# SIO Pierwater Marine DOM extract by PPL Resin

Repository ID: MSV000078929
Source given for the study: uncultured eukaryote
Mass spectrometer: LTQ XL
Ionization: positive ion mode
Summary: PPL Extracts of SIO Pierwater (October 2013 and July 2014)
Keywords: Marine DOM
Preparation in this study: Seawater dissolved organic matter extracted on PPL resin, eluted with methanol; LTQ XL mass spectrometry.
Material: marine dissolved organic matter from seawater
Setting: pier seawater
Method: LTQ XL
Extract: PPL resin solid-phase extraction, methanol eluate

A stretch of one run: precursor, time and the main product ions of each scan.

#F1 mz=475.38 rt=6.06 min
   mass/charge          Abund
      362.3391             29
      387.2030              8
      399.4507              7
      401.2349             12
      413.3014             12
      415.1216             18
      431.2813             37
      443.2766             74
      457.3600            100
      458.3326             15

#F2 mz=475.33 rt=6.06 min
   mass/charge          Abund
      362.3718             24
      387.1256              9
      401.2902             13
      413.3015             19
      415.1876             21
      431.3565             32
      439.3133              8
      443.2541             70
      457.3628            100
      458.3669             13

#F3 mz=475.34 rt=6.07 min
   mass/charge          Abund
      362.4008             22
      401.2188             14
      413.2498             16
      415.3924             19
      431.3237             30
      439.3275             12
      443.2463             94
      444.2267             10
      457.3286            100
      458.3707             16

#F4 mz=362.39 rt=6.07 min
   mass/charge          Abund
      274.1872             11
      288.2774             21
      302.2928             31
      316.3049             14
      318.1713             33
      326.2722             13
      330.1815            100
      331.2787             15
      344.2084             98
      345.2462             17

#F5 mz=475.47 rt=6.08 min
   mass/charge          Abund
      362.4104             21
      401.3391             11
      413.3285             11
      415.3563             18
      431.2613             37
      439.3865              9
      443.2093             74
      445.3204              9
      457.3363            100
      458.3996             14

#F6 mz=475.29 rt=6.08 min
   mass/charge          Abund
      362.4200             20
      399.2279              7
      401.0975             12
      413.2804             11
      415.3138             16
      431.3262             27
      439.4225              7
      443.2694             61
      457.3241            100
      458.4990              9

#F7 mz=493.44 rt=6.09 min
   mass/charge          Abund
      389.2921              6
      391.2393              7
      405.3723              8
      417.3121              9
      419.2737             19
      431.3246             16
      433.2387             36
      449.2599             39
      461.2875            100
      475.2492             63

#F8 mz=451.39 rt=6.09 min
   mass/charge          Abund
      363.3427              9
      377.2997             21
      389.2336             19
      391.2215             37
      392.3624             12
      407.2270             29
      419.2310            100
      420.3073             16
      433.2725             58
      434.2365             20

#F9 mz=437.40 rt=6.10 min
   mass/charge          Abund
      363.2542             25
      375.2618             12
      377.3026             42
      378.2983             11
      393.2994             28
      401.3940             10
      405.2095            100
      406.2908             15
      419.2733             63
      420.3049             12

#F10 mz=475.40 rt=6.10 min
   mass/charge          Abund
      362.3938             22
      401.2730             12
      413.3297             13
      415.2252             17
      431.3379             29
      439.3652              8
      443.3183             77
      444.3106              8
      457.3345            100
      458.4386             20

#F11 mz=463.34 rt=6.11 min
   mass/charge          Abund
      375.2469              9
      387.3210             11
      389.2971             12
      401.2525             16
      403.2676             25
      405.3391              8
      419.2954             41
      427.2478              7
      431.3304            100
      445.2463             60

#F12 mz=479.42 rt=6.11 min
   mass/charge          Abund
      375.2089              6
      391.2484             12
      403.3528              8
      405.2934             15
      417.3820             15
      419.2757             28
      433.3412              6
      435.2323             29
      447.2617            100
      461.3084             63

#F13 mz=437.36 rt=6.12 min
   mass/charge          Abund
      349.1634             13
      363.3007             23
      377.2881             41
      393.3513             29
      401.3517             10
      405.2354            100
      406.2206             15
      407.3063             12
      419.2541             66
      420.1555             11

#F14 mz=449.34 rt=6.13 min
   mass/charge          Abund
      361.2175             16
      375.2176             23
      387.3708             21
      389.2430             55
      390.1636             13
      405.3380             42
      417.3159            100
      418.2478             24
      431.2794             63
      432.3949             17

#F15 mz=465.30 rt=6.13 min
   mass/charge          Abund
      361.2863              8
      377.2457             11
      391.3025             24
      403.2401             15
      405.1775             39
      419.2397             10
      421.2348             35
      433.2506            100
      435.3789             10
      447.2715             70

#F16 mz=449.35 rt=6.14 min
   mass/charge          Abund
      373.2517             11
      375.2729             19
      387.3803             13
      389.3502             26
      390.2529             13
      405.3078             38
      417.2915            100
      418.2552             38
      431.2262             78
      432.3557             29

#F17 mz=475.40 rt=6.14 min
   mass/charge          Abund
      362.3100             22
      399.2718             10
      401.2576             10
      413.2796             11
      415.2878             15
      431.3001             34
      439.3339             10
      443.2731             80
      457.3536            100
      458.4143             19

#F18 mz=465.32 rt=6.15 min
   mass/charge          Abund
      377.3766              9
      389.2446              9
      391.2893             19
      403.3159             16
      405.2452             31
      421.2853             31
      429.2834             10
      433.2402            100
      434.3366              9
      447.2713             55

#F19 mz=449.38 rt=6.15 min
   mass/charge          Abund
      361.3333             15
      373.1849             14
      375.2157             21
      387.2926             21
      389.3371             35
      405.1822             42
      413.2445             12
      417.3298            100
      419.3359             12
      431.3240             83

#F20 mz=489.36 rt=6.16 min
   mass/charge          Abund
      361.3014              9
      401.4145             10
      415.3549             16
      427.3128             12
      429.3809             18
      445.2664             47
      453.3520             13
      457.2801            100
      471.3020             66
      472.3389              8

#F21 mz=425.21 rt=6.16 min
   mass/charge          Abund
      351.2505             19
      363.3178             14
      365.3498             36
      375.2369              9
      379.1778              9
      381.2838             19
      389.3261             11
      393.2676            100
      407.2666             72
      408.3128              8

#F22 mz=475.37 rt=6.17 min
   mass/charge          Abund
      362.3268             24
      387.2697              8
      399.1167              9
      401.3543             15
      413.2612              9
      415.3716             19
      431.2084             34
      443.2664             75
      457.3454            100
      458.3084             13

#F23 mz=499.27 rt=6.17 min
   mass/charge          Abund
      423.2943              7
      425.1940             22
      437.3672             10
      439.1684             28
      455.3022             32
      463.3998             18
      467.2159            100
      480.7415             15
      481.3670             58
      482.3373              9

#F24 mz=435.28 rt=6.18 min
   mass/charge          Abund
      359.2076              8
      361.2893             16
      373.2450             14
      375.3327             22
      391.2559             31
      399.3244              8
      403.1768            100
      404.2979             12
      417.2330             66
      418.3063             11

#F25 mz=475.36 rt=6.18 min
   mass/charge          Abund
      362.3270             24
      401.2410             11
      413.2278             10
      415.2798             18
      431.3307             34
      439.2944              8
      443.2473             77
      447.3620              9
      457.3273            100
      458.3553             15

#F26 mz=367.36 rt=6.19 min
   mass/charge          Abund
      233.1380             21
      265.1800              8
      293.1416             25
      305.2152             10
      307.2434             37
      309.3364              8
      321.3543             10
      323.3680             18
      335.2021            100
      349.1675             62

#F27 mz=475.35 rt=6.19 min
   mass/charge          Abund
      362.3328             28
      387.2568             10
      399.1677              9
      401.3069             12
      413.3126             11
      415.3720             20
      431.2774             33
      443.2238             73
      457.3286            100
      458.3941             12

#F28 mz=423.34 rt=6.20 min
   mass/charge          Abund
      347.3256              7
      349.2239             15
      361.2139             11
      363.2495             26
      373.2822              9
      379.2945             22
      391.2738            100
      392.2685             12
      405.2418             70
      406.2924             12

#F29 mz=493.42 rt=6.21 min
   mass/charge          Abund
      405.2830              9
      417.4813              7
      419.3106             20
      431.3011             12
      433.2965             26
      449.3532             33
      457.2677              9
      461.3173            100
      462.4030              7
      475.2888             60

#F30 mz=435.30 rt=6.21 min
   mass/charge          Abund
      361.2427             16
      373.3210             13
      375.2405             29
      376.2787              9
      391.2164             34
      392.3628             10
      403.2140            100
      404.2242             18
      417.2838             69
      418.3332             20

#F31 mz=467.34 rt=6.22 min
   mass/charge          Abund
      363.3821              8
      391.3441             10
      393.2343             18
      405.3622             17
      407.3332             43
      423.3309             24
      431.3031              8
      435.2090            100
      439.4076              7
      449.2647             68

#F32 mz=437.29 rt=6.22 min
   mass/charge          Abund
      333.1299             10
      363.2981             25
      375.2873             13
      377.3218             40
      378.2551             14
      393.2655             33
      405.2075            100
      406.3194             17
      419.2325             69
      420.3006             23

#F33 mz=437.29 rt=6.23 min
   mass/charge          Abund
      363.2457             16
      375.2577             13
      377.2208             37
      378.2406             11
      393.3076             26
      405.2498            100
      406.2661             26
      409.3053             10
      419.2477             81
      420.2579             16

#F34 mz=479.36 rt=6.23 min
   mass/charge          Abund
      375.3604              7
      391.3438              9
      405.2598             21
      417.2787             17
      419.2476             32
      435.2493             31
      447.2837            100
      448.2501              8
      461.3097             62
      462.3776              8

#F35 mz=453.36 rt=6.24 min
   mass/charge          Abund
      322.3112             17
      379.3072             13
      380.4646              9
      391.2019              8
      393.2661             18
      409.3080              9
      421.2312             63
      422.2847             27
      435.3401            100
      436.2938             18

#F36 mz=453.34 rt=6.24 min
   mass/charge          Abund
      322.3986             13
      379.2963              8
      393.2616             22
      394.2938              7
      409.3805             15
      410.4445              6
      421.2481             58
      422.2278             16
      435.3434            100
      436.3469              9

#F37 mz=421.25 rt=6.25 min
   mass/charge          Abund
      347.2450             15
      359.1337             14
      361.2329             25
      371.1233              8
      377.2891             34
      385.2540             10
      388.4010             16
      389.2279            100
      402.3577             10
      403.2802             71

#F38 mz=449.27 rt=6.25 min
   mass/charge          Abund
      375.2766             15
      387.2714             18
      389.2901             36
      390.1618             17
      403.3239             14
      405.3087             41
      417.2690            100
      418.2590             30
      431.2847             85
      432.3710             20

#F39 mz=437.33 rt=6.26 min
   mass/charge          Abund
      309.2608             12
      349.2228             11
      363.2863             14
      375.2122             16
      377.2725             28
      393.3130             22
      405.2049            100
      406.3089             18
      419.2520             55
      420.3648             18

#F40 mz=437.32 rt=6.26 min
   mass/charge          Abund
      335.3112             11
      363.2571             21
      375.3132             14
      377.3321             29
      378.3526             17
      393.3353             35
      405.2173            100
      406.3213             31
      419.1936             71
      420.3245             29

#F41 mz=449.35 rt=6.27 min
   mass/charge          Abund
      373.3006              9
      375.4031             10
      387.2926             15
      389.2732             19
      405.2503             30
      413.2935              8
      417.2589            100
      418.2648             12
      431.2785             68
      432.3278             13

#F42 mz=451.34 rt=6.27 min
   mass/charge          Abund
      375.3555              9
      377.3416             14
      389.2776             13
      391.2516             29
      407.3626             30
      415.3600              9
      419.2011            100
      420.3048             17
      433.2888             71
      434.3225             13

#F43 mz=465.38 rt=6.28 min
   mass/charge          Abund
      361.2576              6
      377.3513              9
      389.2896              9
      391.3326             17
      403.3152             16
      405.3321             21
      421.2585             30
      433.2995            100
      434.3971              8
      447.3194             62

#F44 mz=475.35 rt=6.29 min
   mass/charge          Abund
      362.3879             23
      401.2696             15
      413.2796             16
      415.3448             17
      431.3602             33
      439.3289              9
      443.2296             80
      444.2311              9
      457.3445            100
      458.3951             16

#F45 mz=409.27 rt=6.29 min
   mass/charge          Abund
      321.3142              8
      335.2779             13
      347.3134              9
      349.3186             24
      359.2397              7
      365.2935             17
      373.2419              7
      377.2486            100
      391.0842             76
      392.1855              6

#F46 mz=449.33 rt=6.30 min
   mass/charge          Abund
      345.3125              7
      361.2280             10
      375.2992             16
      387.2734             15
      389.2505             30
      405.2334             35
      417.2920            100
      418.2529             12
      431.2803             62
      432.3412             17

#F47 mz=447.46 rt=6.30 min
   mass/charge          Abund
      374.2799             14
      387.3157             18
      388.2725             24
      403.2750             36
      404.2644             21
      412.2862             21
      415.2582            100
      416.2512             76
      429.2694             56
      430.3207             63

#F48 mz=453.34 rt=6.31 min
   mass/charge          Abund
      322.3523              9
      365.2696             15
      377.2665              8
      379.1928             30
      393.3163             49
      409.3686             25
      421.2332             92
      422.3114             12
      435.3189            100
      436.4344             10

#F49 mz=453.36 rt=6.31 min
   mass/charge          Abund
      322.3124             15
      365.3775              4
      379.3262              8
      391.2880              5
      393.2584             15
      409.3377             10
      421.2177             50
      422.3355              7
      435.3764            100
      436.3975              8

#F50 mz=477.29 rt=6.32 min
   mass/charge          Abund
      389.2276              9
      401.2330             10
      403.2436             18
      415.2145             14
      417.2772             28
      433.3091             43
      441.2774             11
      445.2227            100
      459.2508             69
      460.3682              8

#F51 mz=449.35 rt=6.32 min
   mass/charge          Abund
      375.2619             27
      387.2572             30
      389.3469             49
      390.2741             17
      403.2483             16
      405.3731             48
      417.2592            100
      418.2920             56
      431.2849             96
      432.2592             27

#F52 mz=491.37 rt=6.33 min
   mass/charge          Abund
      403.3057              8
      415.3053              8
      417.2923             19
      429.3096             11
      431.2295             25
      441.2310              7
      447.3134             33
      455.3189             11
      459.2650            100
      473.2940             62

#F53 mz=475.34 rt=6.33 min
   mass/charge          Abund
      362.4234             18
      387.3481             11
      401.3019             12
      413.2419             14
      415.3124             17
      431.2597             43
      439.2176              9
      443.2759             86
      457.3630            100
      458.4366             17

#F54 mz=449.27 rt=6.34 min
   mass/charge          Abund
      361.2433             15
      375.3303             22
      387.3009             13
      389.2813             41
      391.3029             11
      405.4062             30
      417.2196            100
      418.2950             16
      431.2318             72
      432.3361             11

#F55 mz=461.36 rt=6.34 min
   mass/charge          Abund
      387.3736             16
      399.3867             12
      401.3505             14
      402.2504             13
      415.2804             11
      417.2708             44
      429.2531            100
      430.2469             25
      443.2833             71
      444.3186             19

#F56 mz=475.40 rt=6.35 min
   mass/charge          Abund
      362.3814             24
      399.3256              8
      401.3533             10
      413.3960             14
      415.2815             17
      431.3156             31
      439.3814             12
      443.2990             81
      457.3473            100
      458.4165             21

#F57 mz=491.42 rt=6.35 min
   mass/charge          Abund
      363.2208              8
      403.3043              8
      415.4018              8
      417.3692             13
      429.3837             17
      431.3136             19
      447.2787             39
      459.2607            100
      463.3421              8
      473.3028             61

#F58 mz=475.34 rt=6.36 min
   mass/charge          Abund
      249.1624             11
      362.3439             28
      399.2722              7
      401.2840              9
      413.3510              9
      415.2530             19
      431.2746             23
      443.2496             47
      457.3539            100
      458.4258              9

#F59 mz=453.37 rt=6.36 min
   mass/charge          Abund
      322.3343             13
      349.1245              8
      365.3397              8
      379.2826             21
      391.2883             16
      393.2549             31
      409.3004             17
      421.2997             77
      422.3517              8
      435.3481            100

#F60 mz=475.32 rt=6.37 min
   mass/charge          Abund
      362.2843             26
      373.2813              7
      401.2870              8
      413.3424             11
      415.2322             19
      429.3477              7
      431.3186             36
      443.3153             84
      457.3484            100
      458.3924             12
